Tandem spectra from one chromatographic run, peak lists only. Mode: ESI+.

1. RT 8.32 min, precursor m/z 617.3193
179.072  11.9
259.041  10.6
269.142  19.9
275.037  6.5
315.104  20.6
316.110  5.8
331.102  6.1
331.957  3.9
333.117  3.8
351.152  6.1
389.181  14.3
393.983  14.7
413.983  6.2
415.980  12.2
456.000  10.8
476.004  12.4
478.001  19.9
487.187  4.1
540.018  66.4
543.243  8.5
544.247  3.9
558.027  21.8
561.257  17.6
613.437  4.9
613.934  12.9
614.441  10.5
615.438  5.5
617.320  100.0

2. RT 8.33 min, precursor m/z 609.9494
117.093  100.0
175.141  54.0
215.129  62.6
283.264  51.5
313.209  53.4
505.343  71.1
607.431  91.4
608.447  71.1

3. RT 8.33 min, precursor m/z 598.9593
81.033  6.0
117.095  14.7
175.137  17.6
179.074  32.9
180.995  18.7
197.082  6.4
215.049  7.5
259.041  41.2
263.001  10.7
313.203  9.8
315.104  100.0
316.111  7.8
331.221  6.5
389.262  13.1
397.118  6.5
443.196  9.5
447.299  16.2
471.187  36.9
489.189  6.5
499.253  37.7
501.263  15.5
505.347  23.4
506.354  6.8
527.253  50.3
528.256  6.6
545.259  35.8
546.265  7.5
563.381  11.3

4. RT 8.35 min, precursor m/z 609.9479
117.092  65.3
157.107  60.7
175.134  82.7
283.270  57.3
606.424  60.7
606.910  63.3
607.427  100.0

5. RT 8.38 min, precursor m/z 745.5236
310.289  1.5
311.287  1.8
337.116  1.4
558.024  1.5
743.433  1.4
745.521  100.0

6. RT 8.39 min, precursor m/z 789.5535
107.009  3.7
337.110  7.9
365.144  5.8
445.243  4.3
475.319  5.7
551.329  4.1
787.534  4.8
789.549  100.0

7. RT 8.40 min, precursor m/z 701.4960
337.111  1.2
365.139  1.5
701.496  100.0

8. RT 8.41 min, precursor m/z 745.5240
309.290  2.9
337.105  4.5
743.455  3.4
745.524  100.0

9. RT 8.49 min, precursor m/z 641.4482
117.097  2.1
325.203  5.6
326.203  2.6
337.115  4.8
639.396  2.9
641.447  100.0

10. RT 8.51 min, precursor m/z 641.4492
117.092  2.2
175.135  1.7
297.288  1.2
325.205  3.8
337.108  2.9
639.388  1.9
639.435  1.8
641.446  100.0

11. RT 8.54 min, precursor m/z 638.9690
117.092  73.2
157.106  43.9
175.140  91.2
186.125  56.1
233.176  58.5
309.284  71.7
325.203  82.4
337.111  100.0
371.249  54.6
389.258  73.7
447.305  65.9
505.335  75.1
581.257  65.4
635.458  51.7
636.466  38.0
637.297  41.0
637.401  55.6

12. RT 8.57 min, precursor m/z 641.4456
115.077  0.9
117.091  1.3
157.107  1.3
175.137  0.9
186.125  1.1
233.179  0.8
313.207  0.9
325.203  1.6
337.114  1.7
389.264  1.3
447.298  2.1
505.343  1.8
563.380  1.5
621.430  1.2
638.427  0.9
638.465  0.8
639.401  0.8
639.476  1.1
641.446  100.0

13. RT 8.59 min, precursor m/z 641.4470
117.095  2.0
175.138  1.2
325.206  2.4
337.109  1.8
338.116  1.4
389.256  2.1
447.300  1.6
505.346  1.3
639.423  1.4
641.447  100.0

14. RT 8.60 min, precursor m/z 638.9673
115.077  40.9
117.091  46.6
175.138  50.6
325.203  100.0
337.109  59.1
389.259  44.5
563.390  47.0
635.441  80.2
637.410  31.6

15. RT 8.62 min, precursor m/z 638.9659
175.137  28.3
325.207  100.0
337.110  75.4
389.274  31.2
621.437  32.7
635.461  28.3
636.465  30.5
637.338  51.9
637.385  32.3
637.426  38.6

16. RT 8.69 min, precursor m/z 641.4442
325.206  8.6
337.117  12.2
389.257  3.7
638.515  3.5
639.393  4.1
639.438  7.5
639.913  4.0
641.447  100.0

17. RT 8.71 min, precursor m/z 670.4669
117.092  1.5
175.137  1.3
365.142  2.6
563.390  1.3
667.414  4.8
667.528  2.8
668.435  2.8
670.467  100.0

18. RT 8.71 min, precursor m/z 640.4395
325.201  7.4
337.110  6.1
637.420  5.2
640.440  100.0

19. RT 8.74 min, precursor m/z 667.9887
117.094  100.0
175.139  66.8
233.184  56.4
365.147  48.8
389.260  51.2
447.305  59.2
505.358  41.2
563.391  50.4
664.496  48.8
665.440  58.0
666.443  52.4

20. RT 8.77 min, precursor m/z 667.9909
117.094  67.9
157.107  83.1
175.141  84.3
186.125  58.5
233.184  58.5
365.142  64.9
389.256  100.0
447.302  91.8
505.343  51.5
563.392  67.9
621.428  84.8
622.437  51.5
664.485  52.1
665.427  81.3
665.516  69.6

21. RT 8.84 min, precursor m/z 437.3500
173.133  1.6
235.174  1.1
285.266  1.0
419.340  2.5
437.350  100.0

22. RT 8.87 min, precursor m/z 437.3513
95.086  5.8
133.103  3.8
135.083  3.5
135.120  8.4
147.119  5.0
149.099  7.8
173.134  4.2
177.168  5.0
189.172  3.0
191.185  3.9
203.147  3.2
203.194  3.0
231.216  3.0
233.189  4.6
235.177  4.4
287.242  12.2
423.370  6.2
437.350  100.0

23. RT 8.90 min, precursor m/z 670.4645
197.015  3.3
337.114  2.7
365.139  4.8
667.422  11.2
668.414  6.1
668.460  6.7
668.960  4.5
670.464  100.0

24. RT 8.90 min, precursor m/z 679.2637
59.050  2.3
108.088  4.6
117.092  7.0
175.137  2.9
337.111  46.7
338.114  8.2
365.143  100.0
366.146  22.5
367.151  4.9
677.453  3.8

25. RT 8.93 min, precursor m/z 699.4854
99.082  0.8
117.092  1.2
157.106  1.3
175.138  2.2
186.130  1.2
233.184  1.1
337.109  1.0
389.253  0.9
459.336  0.7
505.348  1.3
563.382  1.1
621.419  1.0
679.462  1.0
699.488  100.0

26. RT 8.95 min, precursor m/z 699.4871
117.092  1.5
157.106  1.0
175.138  0.9
215.154  0.6
337.108  1.0
338.121  0.6
384.336  0.8
389.259  0.9
447.298  1.1
448.312  0.6
505.344  1.5
563.377  1.3
621.417  0.6
679.470  1.1
697.467  0.6
699.487  100.0

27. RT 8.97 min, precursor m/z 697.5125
117.093  87.2
175.136  98.7
186.121  44.4
233.179  23.8
313.198  26.9
389.258  76.3
447.301  100.0
459.331  29.4
505.342  84.7
563.385  34.4
621.428  40.0
679.469  59.7
680.476  33.7
695.473  37.2

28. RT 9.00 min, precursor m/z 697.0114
115.076  17.1
117.091  20.4
175.137  19.5
215.181  8.8
337.106  8.9
355.302  9.4
371.254  9.1
384.334  100.0
389.255  18.7
401.356  43.2
402.371  9.9
447.292  13.5
505.345  20.6
563.389  14.7
564.386  11.9
621.424  15.3
665.613  32.0
679.465  12.3
693.484  11.0
694.459  14.2
695.471  16.0

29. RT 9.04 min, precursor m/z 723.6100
467.313  5.3
496.333  4.4
505.340  7.8
593.346  5.2
723.612  100.0

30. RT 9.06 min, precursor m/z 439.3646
109.103  5.3
135.114  6.7
137.134  4.0
149.100  4.0
149.135  4.3
157.103  4.0
233.160  5.0
287.246  5.5
301.217  5.1
437.354  7.8
439.363  100.0

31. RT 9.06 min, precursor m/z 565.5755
281.301  19.3
282.284  100.0
283.288  15.3
299.311  38.3
300.314  8.1
309.335  15.7
310.317  83.9
311.321  22.7
327.342  19.5
328.346  7.2
563.401  9.1
565.576  12.1

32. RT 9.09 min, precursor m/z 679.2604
115.077  2.6
117.093  3.6
175.137  2.0
337.110  46.7
338.115  9.4
364.367  4.3
365.143  100.0
366.146  25.6
367.152  3.8
381.389  24.2
382.396  5.5
645.640  20.8
646.642  7.0
677.450  4.4

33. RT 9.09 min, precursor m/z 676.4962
87.043  4.9
99.082  3.3
108.087  3.6
115.078  2.5
117.093  3.7
157.122  2.2
175.136  5.0
337.109  58.1
338.112  3.6
365.141  100.0
366.147  18.1
381.389  5.0
417.248  2.2
645.639  7.4
673.479  3.2
674.503  3.0

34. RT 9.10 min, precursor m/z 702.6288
99.081  3.8
105.069  3.9
108.088  2.1
115.080  3.2
117.093  9.0
157.126  2.4
175.137  4.5
233.181  3.4
291.225  2.1
337.110  3.5
355.307  8.9
365.144  16.9
366.145  3.2
367.309  2.4
384.333  77.2
385.339  21.4
386.342  4.1
401.357  38.8
402.363  9.7
665.545  3.1
665.610  20.7
666.611  7.8
698.981  20.9
699.485  100.0
699.988  60.6
700.407  2.4
700.489  24.0
700.991  14.1

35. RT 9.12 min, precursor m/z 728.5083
117.090  1.4
157.129  1.0
175.135  2.2
331.216  1.4
389.256  1.2
447.299  1.8
505.340  1.0
563.378  1.1
621.428  1.2
679.457  1.0
724.973  1.5
725.154  0.9
725.506  11.9
725.840  13.8
725.991  0.8
726.174  9.5
726.512  5.4
726.849  1.8
728.508  100.0

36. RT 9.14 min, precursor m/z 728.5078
117.093  1.0
157.105  1.0
175.137  1.1
186.128  1.2
215.146  0.6
244.169  1.0
313.202  0.9
331.216  0.8
389.257  1.0
447.298  1.2
505.344  1.3
563.387  1.5
621.429  1.5
679.478  1.8
680.473  0.6
724.977  1.2
725.399  0.5
725.507  5.6
725.843  8.3
725.987  0.7
726.172  5.2
726.505  3.0
726.835  0.9
728.506  100.0

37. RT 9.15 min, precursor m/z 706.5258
79.066  6.3
87.044  16.0
97.070  7.0
99.082  19.2
108.087  58.5
115.077  23.2
117.092  51.6
118.095  8.2
137.107  19.5
157.125  33.3
166.133  7.0
173.118  5.2
175.136  49.8
176.138  6.4
215.171  5.0
233.180  26.3
291.218  6.5
309.238  7.3
337.109  5.9
365.143  100.0
366.147  27.4
367.277  7.4
385.343  5.0
425.329  5.5
702.970  7.3
703.464  8.9
703.543  11.5
703.645  5.4

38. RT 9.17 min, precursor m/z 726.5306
99.081  20.8
108.085  33.8
115.076  37.7
117.092  74.4
157.105  44.6
175.137  100.0
186.131  26.4
215.145  44.4
234.180  21.6
244.172  33.5
331.212  25.3
389.260  73.4
447.295  96.1
448.303  26.1
505.338  59.4
506.335  20.8
563.377  69.4
564.386  42.5
621.429  78.6
622.417  22.4
679.472  68.1
723.410  37.5
723.614  39.1
724.402  40.4
724.480  35.1
724.975  66.5

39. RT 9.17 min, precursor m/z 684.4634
100.113  6.8
115.077  5.0
295.016  4.4
337.107  11.2
339.116  7.2
364.360  7.7
365.144  12.4
366.146  11.8
367.149  9.6
381.391  41.5
382.387  14.0
645.639  31.9
646.643  25.3
647.644  5.0
661.956  5.7
663.648  7.8
680.957  8.0
681.448  6.9
684.463  100.0

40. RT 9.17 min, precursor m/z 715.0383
99.079  12.4
115.077  40.9
117.092  79.4
157.108  26.0
157.123  31.3
175.136  47.9
186.126  26.8
233.179  36.2
255.159  25.8
313.204  31.8
331.214  35.3
337.110  13.1
371.244  20.9
389.258  70.2
390.257  15.8
429.288  13.3
447.301  100.0
503.327  17.1
505.344  87.2
506.353  18.7
561.368  16.9
563.384  53.2
564.392  23.0
619.406  17.7
621.426  46.0
622.435  18.2
679.469  47.8
680.473  23.0

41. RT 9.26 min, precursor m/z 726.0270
115.077  30.6
117.093  35.1
185.120  18.4
215.146  14.9
337.111  57.6
389.258  37.6
409.263  19.6
414.276  15.7
445.296  19.8
505.344  21.3
563.388  23.1
621.426  32.2
667.349  38.6
679.479  19.4
723.400  100.0
724.397  47.5

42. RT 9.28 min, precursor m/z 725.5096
115.075  11.0
117.093  18.1
313.208  17.2
337.108  30.4
389.259  9.9
447.296  17.3
496.342  11.9
563.389  9.8
667.334  18.8
723.403  61.0
725.504  100.0

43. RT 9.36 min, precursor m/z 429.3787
95.086  5.9
107.087  5.6
109.100  4.3
123.118  5.8
133.105  5.1
135.118  9.5
159.113  4.5
163.113  4.8
173.131  4.2
175.117  10.2
177.125  4.4
189.130  7.0
201.136  5.3
216.152  4.4
393.359  12.9
411.368  16.5
429.381  100.0

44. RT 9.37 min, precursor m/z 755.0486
99.081  20.7
115.075  27.6
117.090  41.1
157.103  50.7
157.124  48.8
175.136  72.2
186.127  72.2
215.148  45.1
233.179  24.7
244.172  39.5
273.185  24.9
313.206  35.8
331.218  38.2
337.105  22.5
389.256  76.7
447.303  100.0
503.313  21.0
505.343  97.9
563.389  77.7
621.425  52.8
661.455  21.2
679.473  56.0
680.473  24.1
737.524  36.6

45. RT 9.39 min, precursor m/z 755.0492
115.076  37.4
117.092  92.8
157.102  51.3
157.124  52.5
175.136  30.8
176.146  23.9
186.127  72.9
206.146  27.4
233.178  61.6
273.196  39.9
313.204  30.2
331.221  33.3
389.258  100.0
390.258  26.7
445.283  24.2
447.300  93.4
448.296  42.8
505.348  66.4
563.392  77.3
564.388  46.2
621.424  74.9
622.432  29.6
679.473  38.4
737.504  69.2

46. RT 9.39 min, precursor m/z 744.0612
99.081  26.3
115.076  48.4
117.091  79.5
157.109  36.3
175.136  41.7
186.126  26.6
233.179  34.1
313.208  35.6
331.214  25.9
371.246  18.8
387.243  17.1
389.257  98.6
390.264  18.7
445.287  20.7
447.299  100.0
448.303  24.2
503.326  15.3
505.340  87.8
506.347  24.1
561.369  17.9
563.384  67.9
564.390  22.5
621.427  69.6
622.433  17.2
677.460  19.0
679.471  56.4
737.513  48.3
738.513  23.5

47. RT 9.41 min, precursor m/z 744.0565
99.082  23.5
115.077  70.3
117.092  71.1
157.108  37.5
175.134  32.6
233.179  30.9
313.208  22.1
331.211  29.7
371.246  17.4
387.243  34.6
389.257  61.6
445.284  34.8
447.301  100.0
503.326  30.7
505.344  93.8
506.346  22.0
561.370  27.1
563.383  65.6
564.388  16.6
619.407  14.3
621.428  56.5
622.434  16.1
677.453  21.2
679.468  51.7
680.472  19.1
735.491  14.5
737.510  52.9
742.504  21.1

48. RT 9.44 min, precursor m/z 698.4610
384.336  8.2
401.362  5.2
675.952  5.4
698.459  100.0

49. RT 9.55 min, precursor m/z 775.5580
115.077  21.5
117.092  62.0
157.107  27.2
157.123  24.8
175.136  51.8
186.126  39.9
215.152  16.3
233.179  27.8
255.158  13.8
313.204  24.6
331.217  30.9
371.246  19.9
389.256  75.0
429.292  14.1
447.300  100.0
448.305  14.7
503.327  15.0
505.342  76.0
506.345  20.4
561.369  13.8
563.384  55.6
564.387  16.7
619.412  15.3
621.425  55.6
622.432  17.0
679.472  45.8
680.475  17.0
737.513  40.7

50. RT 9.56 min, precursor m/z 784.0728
99.082  31.5
108.091  19.9
115.076  39.7
117.093  84.1
157.108  32.3
175.136  82.9
186.125  58.8
233.180  20.9
313.201  25.8
331.203  19.4
337.110  20.7
389.261  49.3
445.288  17.1
447.301  47.1
448.317  19.0
505.338  100.0
506.343  27.1
561.388  22.4
563.384  48.6
621.416  32.3
622.434  29.4
679.468  49.3
680.471  21.6
698.964  20.9
725.499  37.6
725.838  28.5
726.177  25.0
737.508  52.0

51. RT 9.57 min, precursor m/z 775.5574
99.081  23.6
115.076  32.8
117.092  87.1
157.106  33.7
175.134  50.4
186.125  26.3
233.179  26.9
255.160  15.1
313.202  24.4
331.215  37.6
371.243  22.9
387.241  23.7
389.257  80.6
390.261  19.1
445.283  20.1
447.299  100.0
448.301  22.0
503.327  17.9
505.340  87.5
506.347  18.1
563.382  78.6
564.389  18.6
621.428  75.2
622.435  17.3
679.466  57.5
680.469  19.2
737.511  40.9
738.511  15.7

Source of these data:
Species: Homo sapiens
Instrument: maXis
Preparation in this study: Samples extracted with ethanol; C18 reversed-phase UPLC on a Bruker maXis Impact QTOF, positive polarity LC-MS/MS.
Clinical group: healthy late preterm infant
Method: C18 RP-UPLC maXis Impact positive mode
Material: skin swab
Keywords: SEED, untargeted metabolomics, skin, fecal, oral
